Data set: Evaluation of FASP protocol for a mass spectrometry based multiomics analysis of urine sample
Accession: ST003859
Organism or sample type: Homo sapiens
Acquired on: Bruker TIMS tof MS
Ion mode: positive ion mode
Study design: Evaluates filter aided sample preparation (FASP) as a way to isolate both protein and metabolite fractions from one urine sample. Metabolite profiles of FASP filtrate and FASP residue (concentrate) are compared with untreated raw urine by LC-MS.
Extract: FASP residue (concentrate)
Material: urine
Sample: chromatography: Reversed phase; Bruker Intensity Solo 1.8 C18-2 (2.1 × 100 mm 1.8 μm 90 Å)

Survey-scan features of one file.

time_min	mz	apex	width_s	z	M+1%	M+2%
2.45	360.1372	1.1e4	11	1	16	-
2.46	245.0936	6.3e3	12	1	15	-
2.46	116.0695	4.6e3	10	-	-	-
2.46	318.1270	4.0e3	15	-	-	-
2.47	204.1328	5.4e3	12	1	16	-
2.47	345.1377	3.6e3	14	-	-	-
2.47	204.0309	2.5e3	29	-	-	-
2.47	259.1269	2.2e3	13	-	-	-
2.49	147.0753	3.1e3	11	-	-	-
2.49	84.0804	2.7e3	19	-	-	-
2.50	186.0206	3.9e3	33	-	-	-
2.50	344.0885	2.4e3	15	-	-	-
2.51	223.0190	6.5e3	19	-	-	-
2.52	250.0360	8.1e3	27	-	-	-
2.52	302.0949	2.8e3	15	-	-	-
2.53	227.1372	4.3e3	27	-	-	-
2.53	180.1008	2.4e3	6	-	-	-
2.54	196.0953	2.4e3	10	-	-	-
2.59	248.1475	3.4e3	16	-	-	-
2.59	292.1006	2.4e3	29	1	29	-
2.60	46.0649	2.9e3	21	-	-	-
2.61	230.1844	8.5e3	12	1	12	-
2.61	288.0692	2.8e3	27	-	-	-
2.64	203.1202	4.4e3	38	-	-	-
2.64	170.0547	3.2e3	17	-	-	-
2.64	160.1069	2.7e3	10	-	-	-
2.65	230.1119	5.2e3	16	-	-	-
2.65	317.0777	3.6e3	16	-	-	-
2.65	1112.8922	3.0e3	49	1	36	-
2.65	273.1424	2.6e3	19	-	-	-
2.65	148.0597	2.5e3	16	-	-	-
2.67	158.1277	3.0e3	47	-	-	-
2.70	184.1067	3.7e3	15	-	-	-
2.71	471.1001	5.3e3	19	1	26	7
2.71	302.0831	2.8e3	10	-	-	-
2.72	112.0382	2.7e3	19	-	-	-
2.75	201.0855	8.4e3	16	-	-	-
2.76	240.0938	2.8e3	17	-	-	-
2.76	114.0541	2.3e3	16	-	-	-
2.78	159.0752	3.6e3	20	-	-	-
2.79	259.1017	3.8e3	15	1	17	-
2.89	370.1691	3.6e3	20	-	-	-
2.89	86.0960	2.7e3	16	1	12	-
2.90	342.1456	7.4e3	24	1	19	-
2.90	159.1481	3.8e3	16	1	15	-
2.90	1112.3906	3.1e3	41	-	-	-
2.92	463.1645	7.2e3	21	1	27	13
2.92	300.1059	3.8e3	17	1	21	-
2.92	208.0609	2.6e3	19	1	18	-
2.93	211.1426	2.7e3	20	-	-	-
2.94	231.1584	3.2e3	55	-	-	-
2.95	153.0395	3.9e3	12	1	19	27
2.95	156.0629	3.1e3	18	1	13	-
2.96	199.0811	7.5e3	19	-	-	-
2.97	543.1018	5.2e3	21	-	-	-
2.97	170.0911	2.7e3	14	-	-	-
2.97	173.0542	2.4e3	10	-	-	-
2.98	171.0864	7.9e3	23	1	9	13
2.99	380.1536	2.8e3	15	1	25	-
2.99	53.0382	2.6e3	16	-	-	-
3.00	361.2055	3.9e3	10	1	19	-
3.01	221.0628	2.4e3	22	-	-	-
3.04	249.0522	5.9e3	15	-	-	-
3.04	123.0431	3.2e3	19	-	-	-
3.05	132.1009	4.3e3	16	-	-	-
3.05	203.0471	3.7e3	19	-	-	-
3.06	136.0745	7.5e3	17	1	12	-
3.08	165.0533	7.7e3	18	-	-	-
3.08	91.0536	4.6e3	16	-	-	-
3.08	71.0601	3.5e3	41	-	-	-
3.09	119.0482	2.7e3	15	-	-	-
3.10	261.1427	3.5e3	18	-	-	-
3.10	220.1198	2.6e3	4	-	-	-
3.11	242.0641	3.0e3	16	1	13	-
3.14	426.0603	3.5e3	27	-	-	-
3.16	408.0497	5.5e3	23	1	21	15
3.17	364.0607	5.2e3	45	1	23	-
3.17	197.0040	2.5e3	17	-	-	-
3.18	376.1257	3.3e3	14	-	-	-
3.19	387.1845	8.1e3	23	1	21	-
3.22	220.1184	4.0e3	7	1	16	-
3.23	270.1064	4.4e3	20	-	-	-
3.23	503.1470	4.4e3	10	1	28	16
3.26	289.1201	2.4e3	22	-	-	-
3.29	196.0814	4.3e3	17	-	-	-
3.32	166.0710	2.7e3	18	-	-	-
3.33	222.0969	2.9e3	11	-	-	-
3.34	241.1106	2.5e3	14	-	-	-
3.38	257.1111	4.7e3	28	-	-	-
3.40	294.0983	4.8e3	18	1	16	-
3.40	345.0595	2.8e3	22	-	-	-
3.41	305.0955	6.4e3	22	-	-	-
3.41	237.0853	2.1e3	7	-	-	-
3.42	240.0484	5.8e3	19	-	-	-
3.43	212.0538	2.4e3	15	-	-	-
3.43	84.0439	2.1e3	14	-	-	-
3.43	665.1229	3.0e3	13	-	-	-
3.44	245.1589	8.6e3	16	1	11	-
3.44	148.0593	5.0e3	21	-	-	-
3.45	339.1008	3.5e3	15	-	-	-
